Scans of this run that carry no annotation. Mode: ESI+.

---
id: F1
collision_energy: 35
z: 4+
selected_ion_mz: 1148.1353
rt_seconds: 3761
mz: [1334.4382, 961.5852, 1369.8318, 925.8370, 1419.2618, 876.4614, 827.0602, 1525.3929, 1419.9296, 770.6064, 1609.4303, 1469.2056, 713.8082, 1137.6929, 1582.0594, 926.6991, 819.8403, 905.0789, 762.4569, 1335.3087, 862.3210, 618.3779, 912.6682, 1468.5277, 963.6091, 1673.6620, 938.3014, 911.8132, 811.9180, 917.0994, 967.8357, 450.5384, 622.3832, 908.7618, 1420.6635, 752.6075]
intensity: [10000, 5000, 4133, 4033, 3101, 2961, 2479, 1735, 1572, 1326, 1104, 1071, 895, 850, 835, 743, 690, 639, 608, 515, 474, 419, 417, 406, 371, 320, 305, 299, 296, 295, 285, 279, 274, 264, 264, 254]

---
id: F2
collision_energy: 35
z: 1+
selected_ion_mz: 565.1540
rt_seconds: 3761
mz: [270.9964, 433.0657, 533.2310, 403.1953, 385.1693, 547.3157, 483.5746]
intensity: [10000, 4287, 479, 323, 322, 240, 211]

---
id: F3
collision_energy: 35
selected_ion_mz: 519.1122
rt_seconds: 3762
mz: [271.0560, 433.0424, 475.0828, 501.1752]
intensity: [10000, 2211, 347, 255]

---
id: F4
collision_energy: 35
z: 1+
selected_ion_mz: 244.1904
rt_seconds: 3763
mz: [227.1218, 213.1042, 199.1365]
intensity: [10000, 392, 243]

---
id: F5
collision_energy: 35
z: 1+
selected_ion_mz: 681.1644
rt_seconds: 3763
mz: [301.1246, 549.1174, 286.0565, 595.0194, 463.0988, 505.2056, 637.1980, 663.1961, 343.2122, 258.1508, 531.1176, 433.1285]
intensity: [10000, 5200, 1065, 706, 423, 390, 291, 260, 234, 227, 220, 206]

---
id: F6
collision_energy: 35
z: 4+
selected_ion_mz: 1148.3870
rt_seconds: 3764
mz: [1334.5470, 961.3745, 1369.8447, 1468.9247, 925.8981, 876.1970, 1419.1215, 1419.8177, 1525.5602, 877.0414, 826.6910, 938.6747, 962.1205, 926.6088, 1045.3914, 770.5020, 827.3398, 1469.7010, 1370.9299, 1609.9028, 1193.6222, 813.4702, 799.6102, 711.9342, 763.2428, 1055.0865, 916.7728, 1673.3536, 897.4021, 819.8292, 729.5867, 542.7975, 713.7797, 1398.1471, 994.8752, 739.4157]
intensity: [10000, 5469, 3916, 2939, 2393, 2114, 1740, 1698, 1445, 1147, 1043, 1042, 974, 974, 951, 807, 751, 582, 556, 521, 511, 431, 414, 392, 391, 390, 374, 361, 358, 347, 346, 299, 296, 289, 289, 281]

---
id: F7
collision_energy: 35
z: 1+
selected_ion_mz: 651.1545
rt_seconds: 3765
mz: [271.0789, 519.0457, 565.0676, 433.0570, 475.1151, 403.1933]
intensity: [10000, 5562, 607, 472, 343, 224]

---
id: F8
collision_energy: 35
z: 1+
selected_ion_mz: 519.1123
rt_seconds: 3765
mz: [271.0763, 433.0148, 475.0645, 501.0513]
intensity: [10000, 2223, 482, 402]

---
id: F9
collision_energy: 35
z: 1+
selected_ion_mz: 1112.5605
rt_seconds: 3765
mz: [821.3107, 950.4961, 705.0114, 983.3022, 1012.7915, 648.4495, 949.8832, 675.4539, 932.3677, 591.7792, 695.8666, 639.5426, 875.4703, 1037.5007, 859.3153, 1050.7283, 863.2959, 696.7393, 535.0321, 701.3179, 869.2844, 643.2930, 634.6122, 860.0433, 828.4465, 705.9460, 737.2309, 809.9550, 582.7218, 673.1703, 1088.3400, 1013.9043]
intensity: [10000, 9287, 5220, 4702, 3604, 2756, 1425, 1331, 897, 750, 735, 696, 665, 508, 492, 470, 399, 367, 322, 322, 320, 305, 303, 300, 256, 245, 239, 225, 215, 212, 205, 203]

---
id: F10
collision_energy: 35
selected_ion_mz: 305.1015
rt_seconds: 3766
mz: [202.9591]
intensity: [10000]

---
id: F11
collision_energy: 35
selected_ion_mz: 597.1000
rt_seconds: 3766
mz: [484.3073, 432.9706, 552.9886, 578.8542, 425.2764, 413.1289, 569.5276, 476.1035, 302.0990, 537.1366, 532.7750, 389.0629, 477.7557, 551.1942, 561.0804, 308.8879, 234.8820, 301.1935, 446.4116, 205.9525, 577.1105, 431.2192, 287.7356, 516.0184, 435.3739, 218.2478, 562.3397, 507.4980, 523.0533, 539.5547, 469.3161, 547.2335, 306.8979, 464.3883, 411.4666, 482.9692]
intensity: [10000, 7251, 5015, 3696, 1938, 1376, 1315, 1175, 1125, 978, 948, 944, 864, 836, 819, 791, 765, 721, 629, 609, 594, 587, 582, 582, 580, 580, 578, 573, 560, 556, 543, 534, 517, 501, 500, 485]

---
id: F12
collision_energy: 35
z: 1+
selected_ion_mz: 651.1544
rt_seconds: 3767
mz: [271.0263, 519.1417, 432.9892, 564.9935, 475.0668]
intensity: [10000, 5830, 552, 444, 241]

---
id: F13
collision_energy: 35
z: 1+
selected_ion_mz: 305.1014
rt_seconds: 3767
mz: [202.9906]
intensity: [10000]

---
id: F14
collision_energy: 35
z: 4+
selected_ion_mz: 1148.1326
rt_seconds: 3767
mz: [1334.2504, 925.9126, 1469.0209, 1369.8682, 961.4446, 1419.4352, 1525.3342, 876.3490, 770.5396, 826.9799, 867.1190, 938.1425, 924.8644, 869.4724, 938.9221, 696.1365, 1358.2998, 862.5201, 1427.8967, 1357.4246, 868.7020, 618.1216, 1609.4292, 516.1951, 713.9656, 644.9870, 1638.2784, 472.3865, 773.5176, 1470.9764, 737.5604, 820.7528, 686.9333, 985.4713, 1137.3636, 941.5125]
intensity: [10000, 5469, 5093, 4944, 3740, 3665, 3333, 2800, 2295, 2068, 1714, 1542, 1538, 1465, 1259, 1201, 1159, 1156, 1098, 1062, 1042, 914, 881, 862, 857, 812, 801, 776, 688, 651, 611, 599, 590, 589, 570, 557]

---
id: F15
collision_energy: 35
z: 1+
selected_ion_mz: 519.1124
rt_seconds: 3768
mz: [272.1346, 271.0817, 434.1449, 476.2061, 502.1566, 433.0973, 485.2843]
intensity: [10000, 5923, 3450, 735, 662, 572, 294]

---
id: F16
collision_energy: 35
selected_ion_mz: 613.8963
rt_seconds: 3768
mz: [595.3214, 596.2521, 555.2776, 341.1295, 569.4125, 453.5201, 436.7216, 581.4612, 525.9586, 280.9355, 358.2656, 385.1591, 357.1885, 573.0547, 583.3898, 542.3056, 553.4947, 530.3172, 411.2075, 401.0093, 570.3202, 567.1776, 351.2076, 383.0901, 586.4363, 476.5030, 384.2728, 451.2448, 299.0611, 424.4861, 613.9011, 501.2839, 369.0641, 377.4573, 285.3551, 306.7730]
intensity: [10000, 7979, 4512, 3540, 3457, 3313, 2996, 2690, 2573, 2153, 2140, 2050, 2045, 1882, 1816, 1757, 1752, 1564, 1506, 1388, 1387, 1340, 1312, 1232, 1177, 1149, 1108, 1071, 1030, 1018, 1007, 998, 991, 977, 918, 886]

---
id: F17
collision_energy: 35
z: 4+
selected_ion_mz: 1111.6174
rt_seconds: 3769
mz: [1518.7032, 950.3295, 821.3420, 704.8351, 1519.4174, 648.5521, 1012.9485, 983.4338, 705.4716, 1364.1752, 859.6426, 1408.6410, 1050.6970, 1364.8372, 675.4276, 639.4416, 1575.0311, 932.3879, 696.2180, 591.6983, 1295.7330, 1520.1637, 1409.7958, 1575.9337, 1518.0189, 736.8668, 1469.9790, 592.3823, 863.4701, 875.4716, 1037.4897, 989.1847]
intensity: [10000, 3967, 3318, 3013, 2776, 2321, 2142, 1622, 1527, 1226, 709, 701, 627, 600, 597, 576, 539, 443, 425, 370, 352, 351, 341, 340, 321, 241, 238, 231, 230, 216, 212, 209]

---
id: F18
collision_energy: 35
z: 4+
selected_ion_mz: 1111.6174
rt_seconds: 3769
mz: [1519.2606, 950.3628, 821.3691, 705.1011, 1013.0256, 983.4349, 648.9255, 1364.7452, 1518.3612, 859.6552, 1575.4590, 648.1501, 1408.6221, 1409.7230, 591.9213, 639.6449, 932.3510, 675.5499, 1013.7954, 1051.0500, 696.3856, 1520.4197, 1486.8683, 705.9543, 989.0620]
intensity: [10000, 3660, 3318, 2815, 1542, 1245, 1093, 1022, 863, 713, 591, 588, 562, 534, 497, 447, 416, 402, 356, 311, 283, 276, 237, 230, 207]

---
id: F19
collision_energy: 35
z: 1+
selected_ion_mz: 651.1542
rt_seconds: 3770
mz: [271.0646, 272.0638, 521.1285, 273.1656, 520.2429, 519.0922, 635.2586, 567.0421, 634.1754, 562.6124, 621.2507, 425.1747, 476.5049, 404.2328, 617.2687, 435.3968, 495.0940, 467.5111, 570.7796]
intensity: [10000, 7412, 7192, 6045, 3689, 1578, 945, 823, 447, 420, 362, 323, 316, 295, 256, 254, 216, 216, 205]

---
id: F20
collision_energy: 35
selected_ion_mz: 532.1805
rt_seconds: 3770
mz: [513.9009, 440.3668, 514.5993, 442.2495, 412.1199, 504.3054, 494.5333, 485.1655, 457.3372, 367.1790, 431.4679, 523.1872, 470.3060, 375.3941, 340.1797, 510.3918, 388.0994, 503.1049, 421.4453, 351.2018, 497.2031, 298.8955, 451.1269, 479.4376, 436.3571, 349.0371, 371.3602, 297.0573, 272.2563, 437.2369, 468.1679, 218.7554, 180.0888, 321.0152, 446.1685, 418.3077]
intensity: [10000, 7812, 7520, 7485, 6479, 5796, 4961, 4841, 4302, 3699, 3613, 3457, 3315, 3232, 2800, 2637, 2607, 2600, 2522, 2466, 2379, 2356, 2260, 2238, 2231, 2030, 1993, 1866, 1812, 1776, 1698, 1617, 1609, 1525, 1444, 1327]

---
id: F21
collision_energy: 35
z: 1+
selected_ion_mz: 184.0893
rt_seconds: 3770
mz: [165.9647, 148.0312, 142.9388, 138.0697, 141.9504, 156.1012, 124.0491, 125.0892, 86.0132, 129.8687, 120.0486, 123.0314, 128.0076, 139.8942, 99.9389]
intensity: [10000, 3530, 1785, 972, 916, 767, 557, 500, 396, 380, 318, 270, 249, 223, 222]

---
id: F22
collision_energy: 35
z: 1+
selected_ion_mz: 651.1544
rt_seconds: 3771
mz: [271.0427, 272.0518, 520.1502, 519.2316, 566.1660, 434.1547, 476.1432, 433.1985, 502.1102, 404.1719]
intensity: [10000, 8335, 7524, 3416, 789, 533, 348, 335, 252, 229]

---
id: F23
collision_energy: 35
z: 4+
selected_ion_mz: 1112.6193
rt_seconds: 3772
mz: [1518.6852, 1519.4156, 705.0223, 950.3651, 821.3488, 648.4654, 1013.1211, 1364.4059, 983.4004, 859.6818, 696.0819, 1575.2250, 1363.5126, 1408.6180, 1050.6565, 737.3281, 591.7422, 675.4038, 639.6492, 649.4980, 705.9346]
intensity: [10000, 4641, 3743, 2693, 2522, 1990, 1465, 1040, 859, 682, 620, 613, 528, 526, 414, 329, 303, 239, 236, 217, 211]

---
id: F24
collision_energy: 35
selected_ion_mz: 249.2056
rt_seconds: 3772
mz: [172.9187, 114.8421, 231.0069, 116.9907, 175.0674, 101.0029, 189.1255, 203.1228, 193.1949, 205.0340, 158.8587]
intensity: [10000, 2964, 1841, 1182, 811, 575, 428, 357, 326, 235, 216]

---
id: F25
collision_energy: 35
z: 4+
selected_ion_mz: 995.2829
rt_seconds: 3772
mz: [909.0374, 1080.2178, 859.6992, 1129.5068, 832.5935, 976.6775, 814.3531, 774.5964, 1130.4672, 1080.9635, 1214.2521, 1215.0094, 1221.4725, 580.3991, 794.3331, 830.6445, 1439.4639, 563.6336, 1201.7250, 958.5789, 619.7728, 600.4127, 1109.5129, 833.5082, 1069.5176, 1039.2054, 1037.1311, 741.7207, 1371.0675, 1238.7617, 770.6971, 713.6769, 1237.7407, 1369.3132, 751.5527, 1370.1064]
intensity: [10000, 7271, 4705, 3438, 3110, 2930, 2456, 2430, 2234, 1885, 1875, 1804, 1770, 1666, 1632, 1583, 1396, 1395, 1328, 1287, 1266, 1232, 1232, 1194, 1118, 1069, 1066, 1033, 1008, 979, 907, 868, 808, 771, 759, 756]

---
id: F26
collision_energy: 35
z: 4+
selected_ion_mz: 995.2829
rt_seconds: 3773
mz: [909.5515, 1069.8646, 815.5612, 833.1322, 937.5154, 1215.3097, 1186.7605, 1080.4702, 913.6925, 620.1569, 939.8550, 1156.6307, 475.2398, 1369.8165, 958.9984, 1074.6434, 1370.5089, 578.0988, 975.1488, 1406.7286, 1030.9498, 1450.4528, 859.6316, 521.4677, 839.5798, 801.3977, 517.4253, 1081.1245, 761.1969, 696.8169, 910.4089, 817.1851, 933.0699, 714.3615, 794.3087, 1072.0271]
intensity: [10000, 8496, 6108, 5923, 5698, 5420, 5391, 5156, 4888, 3750, 3289, 3125, 2815, 2812, 2749, 2354, 2345, 2062, 2015, 2014, 2003, 1992, 1924, 1798, 1775, 1759, 1735, 1685, 1613, 1587, 1500, 1445, 1382, 1360, 1357, 1320]

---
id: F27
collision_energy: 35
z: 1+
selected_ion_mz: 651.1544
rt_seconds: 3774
mz: [272.1045, 271.0585, 520.0890, 519.0721, 565.8926, 434.2170, 476.0337, 475.0817, 634.2114, 404.0774, 433.1855, 403.1161]
intensity: [10000, 9448, 9390, 2510, 876, 586, 558, 333, 316, 264, 256, 250]

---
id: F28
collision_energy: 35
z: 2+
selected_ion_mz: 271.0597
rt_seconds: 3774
mz: [152.9533, 253.1863, 252.1680, 229.1814, 225.0216, 203.0753, 144.9753, 243.0162, 228.5673, 120.9956, 235.0648, 230.1422, 211.0448, 156.9726, 234.0431, 215.0640, 154.0250, 183.0734, 197.1659, 243.9624, 226.0679, 227.1310, 163.0407, 187.0557, 118.9872, 210.4224, 247.0930, 254.2175, 124.1349, 173.8584, 239.1417, 160.8429, 204.2204, 185.2598, 240.0809, 212.1604]
intensity: [10000, 9403, 3491, 3289, 2731, 2674, 2118, 1891, 1533, 1249, 1122, 1007, 831, 803, 747, 676, 669, 646, 612, 594, 584, 583, 557, 535, 511, 510, 504, 461, 444, 421, 405, 399, 378, 362, 341, 340]

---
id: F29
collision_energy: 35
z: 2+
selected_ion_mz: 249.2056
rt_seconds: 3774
mz: [172.9053, 114.9022, 230.9528, 117.0023, 100.9596, 174.9722, 203.0933, 188.9489, 191.0733, 207.1270]
intensity: [10000, 2603, 1796, 1020, 580, 548, 480, 385, 365, 266]

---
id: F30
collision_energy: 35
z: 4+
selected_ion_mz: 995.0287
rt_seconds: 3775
mz: [1069.9877, 1130.1385, 909.4496, 1080.3782, 1067.7375, 1081.3250, 1187.3474, 976.7786, 1007.6012, 904.5632, 977.4760, 743.4561, 975.3424, 772.2037, 775.2257, 1201.7432, 1029.3452, 1216.2421, 1157.2454, 1218.1769, 969.0935, 913.3928, 1116.7581, 917.4532, 1370.4563, 1158.9321, 914.9861, 1054.2013, 678.6210, 1356.7756, 803.0370, 963.3013, 759.4063, 978.5333, 623.0438, 922.6224]
intensity: [10000, 5220, 3645, 3462, 3391, 3296, 3118, 2612, 2578, 2571, 2505, 2250, 1912, 1847, 1814, 1757, 1736, 1709, 1674, 1650, 1531, 1422, 1420, 1412, 1401, 1320, 1295, 1260, 1183, 1116, 1082, 1078, 1011, 994, 993, 980]

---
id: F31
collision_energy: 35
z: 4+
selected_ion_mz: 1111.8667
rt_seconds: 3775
mz: [1519.5361, 1518.7889, 705.1079, 1013.1410, 950.3593, 821.2842, 648.5586, 1364.5939, 983.2510, 1408.7782, 859.7004, 1576.1906, 639.5286, 696.5814, 706.0872, 1409.7780, 1363.9521, 592.2109, 649.4442, 1575.3962, 1050.5548, 1365.3931, 1410.6494, 691.1087, 1632.0952, 695.7541, 989.3396, 675.5721, 850.9116, 753.8279]
intensity: [10000, 7417, 5366, 3162, 3135, 2537, 2114, 1534, 1316, 916, 914, 789, 787, 786, 655, 587, 564, 498, 481, 415, 394, 392, 391, 385, 350, 288, 240, 212, 206, 205]

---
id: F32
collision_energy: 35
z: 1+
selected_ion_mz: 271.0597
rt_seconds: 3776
mz: [152.9342, 253.1891, 229.0758, 203.0969, 252.1638, 225.1286, 243.2838, 145.0001, 120.9539, 119.0639, 154.0461, 163.1364, 211.1901, 230.0915, 172.8669, 254.1959, 239.1455, 225.9457, 197.0882, 217.1267, 186.8912, 224.1231, 235.1436, 201.0811, 129.0639, 193.1550, 240.1590, 189.0319, 147.0398, 210.0546, 171.1039, 222.9162, 158.1055, 175.0224, 113.1194, 256.2518]
intensity: [10000, 5791, 3546, 2517, 2368, 1584, 1385, 1124, 958, 889, 849, 776, 612, 489, 481, 463, 462, 445, 405, 356, 348, 345, 336, 332, 332, 311, 295, 294, 294, 284, 255, 254, 235, 231, 222, 218]

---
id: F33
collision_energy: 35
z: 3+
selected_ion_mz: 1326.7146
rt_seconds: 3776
mz: [1603.8979, 1462.4407, 1356.4167, 1617.0514, 1369.8247, 1475.4869, 1618.0129, 1419.0973, 1405.6073, 1476.1819, 1036.1642, 771.0964, 1118.8002, 1215.0973, 1406.3424, 1691.5598, 1201.5459, 1420.0258, 1511.7848, 606.2707, 1121.2903, 1604.9644, 1221.4830, 1167.3085, 1036.9813, 624.1839, 1555.4017, 1026.2908, 1174.9371, 1009.5256, 743.2489, 1734.8889, 1464.0231, 1568.5192, 1248.4872, 1239.6841]
intensity: [10000, 6133, 5869, 4529, 4399, 3840, 3323, 2007, 1648, 1508, 1257, 1151, 864, 820, 807, 801, 774, 765, 729, 705, 597, 565, 540, 530, 509, 469, 464, 444, 374, 374, 371, 371, 361, 344, 341, 323]

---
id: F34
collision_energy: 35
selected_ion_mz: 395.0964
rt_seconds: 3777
mz: [147.0078, 377.3869, 376.6866, 291.1505, 164.9436, 335.1436, 230.9853, 265.2954, 281.0982, 119.0349, 359.0892, 126.9623, 332.3061]
intensity: [10000, 3955, 1530, 1272, 498, 446, 351, 298, 271, 238, 234, 230, 224]

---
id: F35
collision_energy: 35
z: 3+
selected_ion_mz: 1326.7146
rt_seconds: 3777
mz: [1604.1807, 1356.4672, 1462.8483, 1476.0538, 1462.1372, 1369.9885, 1617.2280, 1618.0809, 1405.7898, 1036.1913, 1406.4750, 1201.7330, 1419.2548, 771.0797, 1357.2224, 624.1100, 1167.2618, 1067.3936, 1476.9301, 1735.2816, 1369.1438, 1266.2599, 1118.7775, 1008.1300, 1512.1005, 1555.4952, 1370.6685, 1691.2147, 1214.9919, 1220.3496, 743.2560, 1248.4110, 1618.8917, 1419.9337, 1080.8467, 1238.5808]
intensity: [10000, 4319, 3782, 2681, 2573, 1744, 1595, 1567, 1192, 886, 843, 829, 755, 753, 663, 635, 594, 586, 569, 555, 527, 473, 463, 359, 357, 301, 299, 283, 278, 263, 260, 258, 257, 255, 249, 247]

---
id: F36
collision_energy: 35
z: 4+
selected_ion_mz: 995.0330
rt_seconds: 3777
mz: [909.2000, 1080.3822, 913.6537, 975.5446, 903.7126, 904.8682, 1186.0673, 1129.6204, 859.9673, 1405.6561, 982.3022, 813.7957, 1081.1720, 1026.4092, 758.9636, 832.4137, 1369.7827, 1186.8787, 941.4625, 1215.4609, 937.6871, 791.5422, 653.2812, 670.0585, 1070.9037, 706.2274, 707.4745, 1120.1392, 1167.2557, 742.7059, 976.8882, 951.4309, 700.1766, 802.9657, 1238.4711, 835.0582]
intensity: [10000, 9272, 6587, 5562, 4014, 3938, 3582, 3528, 3154, 3047, 2925, 2864, 2820, 2664, 2656, 2487, 2472, 2313, 2302, 2170, 2134, 2068, 1938, 1882, 1797, 1724, 1678, 1642, 1603, 1578, 1537, 1534, 1414, 1404, 1353, 1342]

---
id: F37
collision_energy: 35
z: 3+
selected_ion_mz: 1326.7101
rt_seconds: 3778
mz: [1356.3671, 1462.4401, 1603.7462, 1369.4917, 1604.4124, 1475.4823, 1616.9706, 1405.8555, 1617.9232, 1476.2906, 1419.0251, 1266.4003, 1036.0273, 1370.1956, 1201.7068, 623.9249, 1238.5649, 1419.8502, 771.1425, 1215.4424, 1118.8512, 1167.0732, 1608.5559, 1220.3994, 1214.3521, 1069.6340, 1677.6698, 606.0841, 861.0800, 742.9886, 1026.3770, 1006.6373, 1186.2643, 1127.6270, 1357.2821, 1555.6578]
intensity: [10000, 7339, 7153, 6748, 6299, 5864, 5732, 4104, 3806, 3242, 3071, 1746, 1638, 1599, 1512, 1375, 1066, 1053, 1027, 892, 859, 797, 711, 709, 634, 619, 602, 595, 544, 541, 510, 492, 470, 470, 467, 466]

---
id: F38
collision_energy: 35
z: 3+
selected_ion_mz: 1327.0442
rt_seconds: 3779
mz: [1604.2137, 1462.5094, 1356.4233, 1405.9611, 1369.5931, 1617.7529, 1475.7081, 771.1182, 1617.1337, 1036.1022, 1419.3956, 1476.6294, 1463.3745, 1370.3376, 1201.7921, 624.1090, 1167.4431, 1357.4327, 1215.1450, 1266.4458, 1618.4348, 1118.7794, 1420.2040, 1037.2610, 1525.6915, 1734.9032, 1067.1433, 1026.4266, 1748.5774, 1238.6124, 606.2191, 1555.4854, 1267.1543, 1009.5435, 1069.9155, 1605.5807]
intensity: [10000, 7114, 5088, 3457, 2003, 1821, 1747, 1704, 1658, 1519, 1431, 1241, 1143, 1138, 1066, 959, 762, 637, 615, 604, 566, 503, 501, 484, 417, 394, 373, 319, 308, 307, 302, 298, 292, 253, 252, 248]

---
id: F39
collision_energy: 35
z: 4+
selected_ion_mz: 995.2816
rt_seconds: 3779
mz: [975.2202, 1069.7163, 1130.1843, 1238.4497, 913.5833, 909.2095, 859.3571, 1080.3323, 1206.0079, 1215.3866, 1157.0227, 1186.3054, 937.5439, 1370.1644, 1239.6338, 923.7933, 1204.1436, 1066.8956, 1046.8302, 843.2858, 1214.5940, 1266.5114, 1007.2740, 1067.6373, 1036.5610, 1268.2227, 1081.1968, 1160.5854, 862.5112, 976.1080, 788.6598, 933.3607, 1216.2515, 634.9551, 904.3115, 1270.7068]
intensity: [10000, 6777, 6685, 6450, 6338, 6226, 6040, 5869, 5645, 4585, 4050, 3997, 3879, 3596, 3423, 3120, 2998, 2925, 2917, 2698, 2388, 2292, 2240, 2179, 2094, 1919, 1908, 1869, 1810, 1741, 1630, 1615, 1589, 1577, 1554, 1500]

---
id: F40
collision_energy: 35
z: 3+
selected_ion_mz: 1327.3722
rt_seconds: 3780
mz: [1604.1163, 1356.7441, 1462.5776, 1604.9030, 1406.0018, 1617.8822, 1370.3152, 1463.2814, 1476.4978, 1118.9004, 1202.0115, 1036.1198, 771.0564, 1406.7983, 1419.4541, 1618.7208, 1266.0458, 1167.2075, 1369.5481, 1037.1075, 1067.2286, 1069.9611, 1735.0248, 624.1139, 1463.9916, 606.2224, 1677.9169, 509.1375, 1555.7615, 1267.2153, 1461.9293, 1512.4135, 1735.9166, 1371.2328, 1475.5511, 1691.5900]
intensity: [10000, 8262, 5781, 4124, 3118, 2278, 2247, 2196, 1691, 1567, 1564, 1501, 1464, 1298, 991, 884, 732, 671, 666, 634, 623, 580, 565, 559, 475, 472, 469, 460, 441, 406, 403, 388, 360, 358, 353, 340]

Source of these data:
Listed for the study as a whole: Petroselinum crispum, blank sample
Instrument: LTQ-FT (Thermo Fisher Scientific)
Sample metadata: tissue: shoot; treatment: greenhouse grown; organism: Petroselinum crispum
Study: LC-MS analysis of parsley
